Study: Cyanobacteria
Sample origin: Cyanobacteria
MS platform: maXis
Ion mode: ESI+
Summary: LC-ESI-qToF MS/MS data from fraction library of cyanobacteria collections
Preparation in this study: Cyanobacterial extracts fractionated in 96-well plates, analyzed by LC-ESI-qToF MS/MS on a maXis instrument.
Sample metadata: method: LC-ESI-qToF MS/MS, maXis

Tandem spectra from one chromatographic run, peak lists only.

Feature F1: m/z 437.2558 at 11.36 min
strong (>30%): 105.072 113.927 184.886 185.895 191.020 251.059 252.866 320.862 371.155 407.290 429.896 435.144 435.229 435.319 435.369 435.422

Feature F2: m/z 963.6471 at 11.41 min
strong (>30%): 164.917 226.946 263.072 320.884 352.890 388.847 421.094 455.307 478.283 490.275 495.563 503.246 547.507 559.317 659.371 707.357 721.305 832.563 916.926 960.453 961.526 961.607

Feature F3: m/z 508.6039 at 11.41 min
strong (>30%): 111.960 179.069 193.161 226.944 256.264 257.260 257.303 283.136 338.342 339.159 371.156 376.142 433.370 439.152 441.296 457.483 463.400 463.439 469.326 492.512 505.825 506.561

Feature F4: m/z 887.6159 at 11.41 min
strong (>30%): 158.962 163.151 187.151 226.952 232.121 242.003 291.071 294.937 360.275 405.145 439.511 478.310 494.563 522.603 566.391 575.261 631.335 659.361 726.531 747.498 885.349 885.555

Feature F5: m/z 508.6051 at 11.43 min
strong (>30%): 157.815 221.972 226.952 239.936 240.272 252.872 256.263 263.230 266.934 283.185 284.294 293.176 371.171 409.091 421.208 439.159 441.339 453.774 468.164 469.325 491.456 506.281

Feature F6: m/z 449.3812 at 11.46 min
strong (>30%): 141.170 174.938 188.982 200.071 226.949 242.925 282.764 283.192 283.769 307.185 315.211 401.231 414.033 416.309 446.258 446.301 446.367 446.779 447.213 447.271 447.382 447.442

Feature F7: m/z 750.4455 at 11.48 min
strong (>30%): 709.382 710.385 711.381
medium (5-30%): 712.384

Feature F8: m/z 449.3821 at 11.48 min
strong (>30%): 107.085 176.064 183.213 188.981 224.742 226.953 242.922 283.307 301.222 337.230 371.145 415.749 444.398 446.115 446.246 446.292 446.371 446.435 447.258 447.293 447.355 447.382

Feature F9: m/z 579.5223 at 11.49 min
strong (>30%): 142.937 539.313 576.888 577.374
medium (5-30%): 153.052 158.963 226.959 250.155 282.282 310.281 335.114 338.305 407.291 494.240 514.424 533.549 539.370 557.335 562.027 575.432 576.389 577.432

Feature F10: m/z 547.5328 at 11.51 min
strong (>30%): 481.261 501.430 545.369 545.474
medium (5-30%): 157.096 177.103 212.118 223.143 279.114 318.254 345.001 368.339 381.900 408.034 419.152 466.324 475.332 487.489 500.289 507.263 508.779 545.296

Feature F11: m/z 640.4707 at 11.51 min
strong (>30%): 142.944 179.056 198.991 245.109 255.229 311.296 328.681 334.247 394.277 430.906 462.331 494.563 515.521 559.505 561.498 569.314 569.350 637.354 638.346 638.456 638.505 638.848

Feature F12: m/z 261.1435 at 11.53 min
strong (>30%): 147.951 187.080 220.100 224.131 248.122 256.869 259.078 259.119 259.213 259.274

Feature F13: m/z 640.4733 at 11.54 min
strong (>30%): 130.070 133.983 148.118 171.115 182.097 257.275 311.302 335.183 351.071 352.240 509.165 542.463 559.497 569.312 591.303 609.326 637.302 637.510 638.359 638.424 638.533 638.679

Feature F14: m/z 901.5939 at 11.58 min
strong (>30%): 226.950 362.925 503.245 698.485 702.865 823.514 851.505 852.509 883.543 884.537 898.597
medium (5-30%): 294.937 430.917 495.566 498.886 559.238 566.880 697.476 836.449 841.546 899.613 899.700

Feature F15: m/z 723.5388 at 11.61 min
strong (>30%): 127.047 133.119 151.109 158.963 186.989 301.220 339.289 345.272 441.242 450.297 496.302 523.319 543.457 657.356 661.431 685.422 719.826 720.098 720.461 720.542 721.114 721.456

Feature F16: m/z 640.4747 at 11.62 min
strong (>30%): 98.103 105.067 242.928 255.244 269.129 286.200 301.238 311.282 361.293 384.253 553.391 556.859 559.519 570.301 622.446 637.301 637.402 637.458 637.524 638.392 638.435 638.525

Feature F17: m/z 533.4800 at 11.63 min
strong (>30%): 226.950 363.795 530.522 531.382 531.438 531.530
medium (5-30%): 156.099 165.088 167.065 184.095 212.090 225.222 258.126 268.304 316.937 398.357 436.963 475.410 476.433 507.279 513.231 531.468

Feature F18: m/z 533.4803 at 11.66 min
strong (>30%): 530.526 531.381 531.528
medium (5-30%): 226.950 258.134 453.782 475.415 530.381 531.443 531.476 531.700
weak (<5%): 167.102 227.967 261.173 285.249 352.347 362.917 398.358 531.882

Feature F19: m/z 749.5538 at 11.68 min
strong (>30%): 495.291 709.377 710.379 711.383
medium (5-30%): 127.030 134.079 142.934 158.963 362.926 395.277 496.299 496.581 497.359 543.844 679.304 684.432 695.359 712.386 746.412 746.587 746.844 747.848

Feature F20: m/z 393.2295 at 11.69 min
strong (>30%): 137.129 149.020 223.050 226.950 262.082 285.198 348.146 390.182 391.186 391.252

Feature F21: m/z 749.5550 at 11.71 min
strong (>30%): 495.291 709.379 710.379 711.378
medium (5-30%): 203.051 226.952 237.217 243.085 311.258 430.905 496.295 497.295 654.322 684.422 695.341 712.375 745.439 745.568 746.847 747.448 747.530 747.842

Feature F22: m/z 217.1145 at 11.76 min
strong (>30%): 110.079 155.055 215.122

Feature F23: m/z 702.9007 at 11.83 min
strong (>30%): 430.914
medium (5-30%): 226.949 362.926 431.917 498.900 566.887 634.873 637.412 662.445 663.461 669.464 698.479 698.984 699.464 699.992 700.428 701.390
weak (<5%): 294.931 654.471 659.419 699.787 700.500

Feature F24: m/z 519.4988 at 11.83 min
strong (>30%): 149.021 216.923 270.313 272.323 277.173 281.173 285.300 361.273 377.340 430.371 437.256 449.139 449.400 449.907 468.217 484.488 486.286 497.760 516.286 516.513 517.370 517.444

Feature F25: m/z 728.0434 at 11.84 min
strong (>30%): 158.965 226.955 362.942 661.436 662.438 663.457 685.443 686.442 725.588
medium (5-30%): 135.079 151.068 304.214 354.889 418.277 418.375 426.412 519.286 520.296 648.391 659.426 664.455 725.387

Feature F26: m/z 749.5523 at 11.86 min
strong (>30%): 497.308 710.386 746.838 747.450
medium (5-30%): 156.160 158.960 165.063 195.058 209.042 226.951 367.190 469.301 493.277 516.448 534.284 626.856 683.432 709.378 711.375 712.391 747.170 747.852

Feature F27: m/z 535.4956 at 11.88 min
strong (>30%): 187.060 225.082 228.953 265.960 283.242 289.886 307.143 348.138 402.939 431.349 471.795 474.290 501.290 508.827 510.544 519.337 532.867 532.945 533.134 533.406 533.460 533.472

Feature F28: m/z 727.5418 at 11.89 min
strong (>30%): 226.952 659.411 661.440 663.455 685.425 686.452 725.448 725.589
medium (5-30%): 142.939 230.084 241.000 344.944 381.133 434.243 456.842 501.424 534.337 555.397 671.529 678.619 683.569 706.800

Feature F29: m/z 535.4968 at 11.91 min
strong (>30%): 533.487

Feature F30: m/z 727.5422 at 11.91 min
strong (>30%): 661.440 663.466 685.436 686.437 725.588
medium (5-30%): 149.028 184.895 217.102 226.948 362.924 403.144 451.193 589.533 590.800 659.433 662.435 664.460 719.830 724.462 725.120 725.467 725.527

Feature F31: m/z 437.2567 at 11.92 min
strong (>30%): 184.884 185.887 186.188 223.161 231.094 320.866 371.159 395.247 420.376 434.161 434.254 435.392

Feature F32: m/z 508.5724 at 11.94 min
strong (>30%): 508.578
medium (5-30%): 102.090 123.118 226.949 234.191 241.088 253.278 256.266 256.296 257.264 262.080 283.173 284.289 333.364 354.392 371.162 427.431 439.146 445.453 494.543 505.415 505.571

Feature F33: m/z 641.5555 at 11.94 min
strong (>30%): 639.413
medium (5-30%): 109.098 136.111 142.938 162.067 335.271 354.137 379.176 380.189 431.299 446.415 479.391 498.321 501.445 507.403 535.463 540.510 561.307 574.473 611.422 624.521 629.802

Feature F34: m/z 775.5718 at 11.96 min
strong (>30%): 313.279 494.562 497.309 519.290 535.467 536.474 637.408 771.478 772.490
medium (5-30%): 158.963 185.040 226.949 265.961 430.918 498.313 520.291 639.362 643.532 645.446 771.558 773.588 773.645

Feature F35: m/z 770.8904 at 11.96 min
strong (>30%): 226.950 258.105 258.175 271.066 313.267 362.926 494.572 497.308 498.899 519.293 535.470 566.888 635.394 637.422 645.448 646.435 767.573 767.856
medium (5-30%): 149.050 256.952 430.915 704.462

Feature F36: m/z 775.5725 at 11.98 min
strong (>30%): 497.307 519.284 535.472 773.386
medium (5-30%): 226.952 239.239 313.271 335.259 355.282 475.324 498.314 520.293 522.592 536.466 637.426 645.442 705.458 771.481 772.437 772.489 772.873 773.609

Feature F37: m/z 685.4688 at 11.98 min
strong (>30%): 683.428
medium (5-30%): 139.082 164.921 173.097 309.134 375.375 381.300 426.366 535.468 536.471 539.503 611.483 613.339 637.423 641.782 645.451 646.435 648.464 651.921 662.826 682.139 683.519

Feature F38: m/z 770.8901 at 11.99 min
strong (>30%): 226.950 335.260 430.902 497.307 498.905 535.469 566.886 634.875 767.529
medium (5-30%): 102.021 186.095 189.053 257.098 317.888 401.941 432.279 519.297 595.850 638.408 643.432 701.414 702.460

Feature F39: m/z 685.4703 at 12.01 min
strong (>30%): 683.432
medium (5-30%): 158.961 547.490 664.451

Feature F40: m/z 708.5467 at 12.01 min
strong (>30%): 495.264 551.326 663.452
medium (5-30%): 383.143 439.201 440.206 496.268 552.328 607.386 608.389 664.452 665.457
weak (<5%): 497.271 553.324 705.460

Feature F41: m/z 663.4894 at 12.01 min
strong (>30%): 495.263 661.443
medium (5-30%): 142.936 144.933 176.037 226.950 267.158 311.286 362.926 363.251 383.138 439.198 440.148 456.834 498.915 528.407 544.448 551.322 607.382 608.387 647.442 661.528

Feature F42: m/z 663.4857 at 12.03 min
strong (>30%): 142.937 158.962 439.202 495.264 496.270 661.442
medium (5-30%): 170.055 170.096 218.090 226.951 241.007 307.099 362.921 373.217 383.132 430.905 436.211 440.200 551.328 607.378 608.387 660.418

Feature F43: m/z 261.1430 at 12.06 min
strong (>30%): 219.099 221.172 259.113

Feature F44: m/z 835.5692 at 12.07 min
strong (>30%): 173.077 226.950
medium (5-30%): 158.961 174.078 174.126 175.120 239.232 277.135 294.942 309.210 362.927 417.273 430.908 531.483 566.882 593.382 634.878 685.425 702.586 702.859 832.592 833.553

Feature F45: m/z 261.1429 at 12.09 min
strong (>30%): 55.958 113.034 190.984 241.157 248.127 259.028 259.109

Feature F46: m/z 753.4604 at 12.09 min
strong (>30%): 685.428 686.438
medium (5-30%): 140.107 185.064 226.947 321.028 418.934 425.284 437.328 448.899 458.286 487.376 530.315 673.447 685.506 687.434 706.596 717.957 749.423 749.497 750.479 751.156

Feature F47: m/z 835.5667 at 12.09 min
strong (>30%): 173.077 226.948
medium (5-30%): 158.963 171.141 174.079 175.125 175.955 259.160 293.174 315.104 331.112 351.159 430.906 566.887 602.312 605.486 634.874 635.867 702.863 770.832 771.483 831.567

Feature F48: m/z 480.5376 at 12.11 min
strong (>30%): 197.234 209.776 214.216 256.261 270.283 284.284 295.956 312.316 326.342 343.120 356.288 441.292 478.360 478.773
medium (5-30%): 142.055 228.233 257.266 343.223 362.926 477.288 477.407 478.281

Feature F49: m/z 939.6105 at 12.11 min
strong (>30%): 129.981 226.946 275.109 275.171 277.141 277.177 278.133 283.225 362.928 513.249 542.220 634.868 645.472 673.479 685.401 702.865 709.293 909.547 935.535 935.704 936.592 937.668

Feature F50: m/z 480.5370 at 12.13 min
strong (>30%): 107.084 169.990 215.178 228.233 242.281 256.260 258.272 270.316 284.289 296.178 312.317 328.362 364.844 417.010 424.087 438.245 442.367 452.255 477.424 478.791
medium (5-30%): 340.364 431.402

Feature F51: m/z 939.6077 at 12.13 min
strong (>30%): 226.949 277.168 522.589 547.507 702.873 894.485 935.565
medium (5-30%): 113.111 176.137 274.099 343.227 430.917 461.905 498.910 525.468 527.200 634.878 686.426 700.296 737.545 908.534 936.545

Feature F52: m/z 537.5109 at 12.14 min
strong (>30%): 535.466
medium (5-30%): 96.058 131.981 156.988 200.949 214.082 226.945 255.288 265.969 277.172 282.312 284.321 315.320 401.948 453.034 453.795 458.933 462.175 468.263 471.385 477.350 482.532

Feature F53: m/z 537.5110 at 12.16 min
strong (>30%): 129.986 535.467
medium (5-30%): 151.078 181.201 190.136 228.241 250.180 254.287 265.992 282.035 282.319 287.148 318.789 401.930 431.367 485.001 492.216 507.823 520.541 534.447 535.258 535.328

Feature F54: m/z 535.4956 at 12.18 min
strong (>30%): 105.066 158.966 178.128 209.124 226.951 235.185 240.264 287.139 307.302 318.782 362.934 365.786 401.943 452.809 453.165 453.783 532.398 532.437 532.541 533.183 533.453 533.511

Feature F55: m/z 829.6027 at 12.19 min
strong (>30%): 218.922 226.953 242.927 292.962 306.106 349.155 391.320 544.000 559.479 575.461 576.230 590.516 594.246 598.441 621.414 630.477 645.472 753.511 757.466 763.510 774.600 793.532

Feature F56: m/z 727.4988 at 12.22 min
strong (>30%): 685.433 686.436 725.518
medium (5-30%): 122.099 123.117 241.011 252.876 255.027 265.969 294.940 320.858 452.442 466.808 645.445 659.419 661.439 662.442 664.457 687.442 725.353 725.586 725.692

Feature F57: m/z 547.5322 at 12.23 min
strong (>30%): 209.034 226.950 248.178 320.274 347.298 481.258 482.247 503.259 509.030 510.841 545.366 545.417 545.464 545.559 545.855
medium (5-30%): 167.138 228.225 263.117 485.338 527.355 533.530 544.820

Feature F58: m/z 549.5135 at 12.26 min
strong (>30%): 547.504
medium (5-30%): 110.990 153.049 175.039 177.070 214.115 253.098 254.288 263.150 282.316 291.231 296.327 361.266 454.305 478.036 478.546 480.502 481.262 519.852 546.915 547.390 547.431

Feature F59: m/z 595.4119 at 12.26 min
strong (>30%): 158.966 165.104 274.153 294.180 311.155 362.928 362.978 363.293 365.181 430.917 488.405 492.553 493.560 494.562 497.273 511.135 525.286 526.296 548.610 593.310 593.482 593.543

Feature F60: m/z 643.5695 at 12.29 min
strong (>30%): 111.050 142.935 144.940 158.960 160.078 165.008 169.119 197.097 223.127 284.261 359.303 361.294 365.251 405.305 439.155 573.335 595.587 601.505 639.415 640.426 640.941 641.412

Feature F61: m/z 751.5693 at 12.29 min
strong (>30%): 209.048 226.952 249.267 268.304 430.904 458.081 494.562 537.919 558.530 585.243 591.606 625.376 626.416 675.186 681.438 688.140 693.832 747.944 748.423 749.436 749.507 749.663

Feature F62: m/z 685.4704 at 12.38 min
strong (>30%): 683.434
medium (5-30%): 127.030 142.936 150.101 158.961 219.076 226.952 243.177 362.925 374.391 407.394 494.565 620.410 621.409 644.440 647.463 648.475 653.483 653.911 681.591 682.570 683.593

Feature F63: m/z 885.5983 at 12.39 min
strong (>30%): 165.009 226.946 361.269 387.262 409.192 425.340 522.606 525.844 566.901 576.259 612.267 683.492 684.465 703.608 746.335 770.810 802.431 815.501 837.046 866.548 882.435 883.619
